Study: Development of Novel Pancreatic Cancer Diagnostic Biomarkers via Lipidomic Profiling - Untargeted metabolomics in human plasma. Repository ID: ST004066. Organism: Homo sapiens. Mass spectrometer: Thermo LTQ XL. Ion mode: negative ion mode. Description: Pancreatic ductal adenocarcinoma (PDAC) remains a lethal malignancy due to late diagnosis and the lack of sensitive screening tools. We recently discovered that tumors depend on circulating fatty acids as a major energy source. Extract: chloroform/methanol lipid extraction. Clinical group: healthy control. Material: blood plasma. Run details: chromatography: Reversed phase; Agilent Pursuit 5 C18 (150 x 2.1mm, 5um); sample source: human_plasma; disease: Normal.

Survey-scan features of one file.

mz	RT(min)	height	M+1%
293.2	7.50	3.4e4	-
193.0	7.52	2.9e4	-
219.0	7.52	2.6e4	-
159.1	7.56	3.2e4	-
138.0	7.56	2.8e4	-
812.6	7.60	3.0e4	-
775.6	7.66	6.5e4	47
778.6	7.70	2.9e4	46
878.6	7.74	2.4e4	-
804.6	7.83	1.4e5	43
111.0	7.89	2.5e4	-
250.1	7.97	9.5e4	-
854.6	7.97	7.0e4	54
103.0	7.97	4.7e4	-
129.0	7.97	4.4e4	-
239.1	7.97	2.3e4	-
766.5	7.97	2.1e4	-
215.2	7.98	1.5e4	-
830.6	8.15	1.3e5	48
742.5	8.15	1.1e4	-
251.1	8.16	1.5e4	-
249.0	8.35	3.7e4	-
103.0	8.35	3.1e4	-
750.5	8.43	3.8e4	-
856.6	8.50	6.6e4	-
129.0	8.51	2.7e4	-
857.6	8.55	3.4e4	-
111.0	8.56	2.2e4	-
138.0	8.61	3.0e4	-
145.1	8.62	4.9e4	-
159.1	8.62	4.4e4	-
131.1	8.62	2.9e4	-
219.0	8.62	2.7e4	-
239.1	8.62	2.2e4	-
103.0	8.69	4.9e4	-
130.0	8.69	4.0e4	-
243.2	8.74	2.7e4	-
173.1	8.76	1.1e5	-
187.1	8.76	5.3e4	-
157.0	8.76	3.2e4	-
215.2	8.76	3.1e4	-
271.2	8.76	2.4e4	-
293.2	8.76	2.3e4	-
175.0	8.76	2.1e4	-
181.0	8.77	9.1e4	-
249.0	8.77	8.3e4	-
316.9	8.77	2.5e4	-
257.2	8.77	2.3e4	-
803.6	8.89	4.3e4	46
293.2	8.93	1.8e4	-
829.6	9.03	2.9e4	-
163.0	9.04	1.3e4	-
832.6	9.09	5.6e4	51
129.0	9.09	2.0e4	-
856.7	9.11	2.1e4	-
111.0	9.14	1.9e4	-
855.7	9.16	4.0e4	-
239.1	9.16	1.9e4	-
91.0	9.17	3.7e4	-
201.1	9.30	4.6e4	-
229.2	9.30	3.8e4	-
215.2	9.30	3.5e4	-
257.2	9.30	2.7e4	-
271.2	9.30	2.2e4	-
243.2	9.33	2.8e4	-
187.1	9.35	5.5e4	-
139.0	9.35	2.4e4	-
91.0	9.54	3.6e4	-
157.0	9.54	3.4e4	-
243.2	9.62	2.7e4	-
271.2	9.63	2.3e4	-
201.1	9.73	4.6e4	-
257.2	9.73	2.8e4	-
138.0	9.73	2.2e4	-
229.2	9.74	3.8e4	-
243.2	9.74	3.0e4	-
187.1	9.82	5.7e4	-
293.2	9.82	2.6e4	-
138.0	9.96	2.3e4	-
181.0	9.98	1.4e5	-
243.0	10.05	2.5e4	-
170.9	10.08	2.6e4	-
316.9	10.09	6.0e4	-
238.9	10.09	4.6e4	-
249.0	10.13	1.4e5	-
103.0	10.13	1.0e5	-
130.0	10.13	9.6e4	-
105.0	10.13	3.6e4	-
306.9	10.13	2.7e4	-
257.2	10.23	2.3e4	-
243.2	10.26	2.5e4	-
293.2	10.26	1.9e4	-
91.0	10.33	3.7e4	-
831.7	10.37	5.2e4	-
857.7	10.41	6.9e4	50
832.7	10.41	2.4e4	-
250.1	10.45	6.7e4	-
138.0	10.50	2.5e4	-
157.0	10.65	2.7e4	-
257.2	10.65	2.4e4	-
293.2	10.65	2.2e4	-
271.2	10.67	2.0e4	-
666.6	10.83	3.6e4	-
692.6	10.85	3.0e4	-
243.2	10.99	3.2e4	-
139.0	11.15	2.9e4	-
306.9	11.20	3.1e4	-
170.9	11.20	3.1e4	-
257.2	11.60	2.7e4	-
670.6	11.84	3.0e4	-
680.6	11.84	2.7e4	-
105.0	11.98	4.7e4	-
139.0	11.99	2.8e4	-
306.9	12.08	3.7e4	-
170.9	12.10	3.6e4	-
384.9	12.10	2.8e4	-
159.1	12.45	3.2e4	-
243.2	12.45	2.7e4	-
138.0	12.45	2.4e4	-
215.2	12.46	2.8e4	-
157.0	12.48	2.0e4	-
257.2	12.50	2.7e4	-
694.6	12.99	5.7e4	44
684.6	13.00	6.1e4	46
711.6	13.01	2.5e4	-
145.1	13.39	3.0e4	-
139.0	13.39	2.8e4	-
201.1	13.50	3.3e4	-
119.9	13.64	2.6e4	-
139.0	14.09	2.9e4	-
130.9	14.46	2.9e4	-
384.9	14.46	2.9e4	-
229.2	14.46	2.6e4	-
119.9	14.58	2.8e4	-
119.9	14.76	2.6e4	-
139.0	14.91	2.6e4	-
130.9	14.97	3.6e4	-
145.1	14.98	3.0e4	-
229.2	14.98	2.8e4	-
145.1	15.15	2.4e4	-
119.9	15.33	3.1e4	-
145.1	15.33	2.5e4	-
229.2	15.71	2.7e4	-
145.1	15.71	2.6e4	-
384.9	15.82	3.0e4	-
229.2	15.88	2.4e4	-
384.9	16.05	2.5e4	-
229.2	16.06	2.4e4	-
62.0	16.93	4.2e4	-
139.0	17.06	4.2e4	-
147.0	17.07	1.5e5	-
119.9	17.07	8.0e4	-
228.9	17.09	2.8e4	-
130.9	17.13	3.1e4	-
306.9	17.28	7.4e4	-
170.9	17.29	6.3e4	-
238.9	17.36	1.1e5	-
249.0	17.39	3.9e5	-
316.9	17.39	1.9e5	-
362.9	17.39	9.3e4	-
384.9	17.39	7.2e4	-
378.9	17.39	6.6e4	-
295.0	17.46	1.4e5	-
310.9	17.46	1.3e5	-
227.0	17.49	3.3e5	-
216.9	17.49	9.7e4	-
159.0	17.50	6.0e5	13
288.9	17.50	2.1e5	-
273.0	17.50	1.2e5	-
148.9	17.51	1.3e5	-
304.9	17.51	1.1e5	-
170.8	17.51	8.9e4	-
232.9	17.55	1.2e5	-
191.9	17.55	8.5e4	-
166.9	17.55	5.9e4	-
62.0	17.66	7.5e4	-
205.0	17.85	5.9e4	-
91.0	17.86	1.1e6	-
147.0	17.86	1.9e5	-
119.9	17.86	1.4e5	-
62.0	17.86	1.1e5	-
91.0	17.95	7.2e5	-
91.0	18.05	6.6e5	-
91.0	18.17	1.2e6	-
205.0	18.18	6.2e4	-
91.0	18.24	7.6e5	-
89.0	18.32	7.1e4	-
89.0	18.52	5.6e4	-
91.0	18.60	2.0e6	-
119.9	18.63	7.3e4	-
91.0	18.81	1.3e6	-
205.0	18.87	7.7e4	-
173.1	18.99	6.4e4	-
89.0	19.05	8.6e4	-
173.1	19.11	6.0e4	-
91.0	19.29	1.1e6	-
89.0	19.33	1.1e5	-
232.9	19.56	6.5e4	-
91.0	19.65	1.3e6	-
173.1	19.87	6.1e4	-
89.0	19.88	1.0e5	-
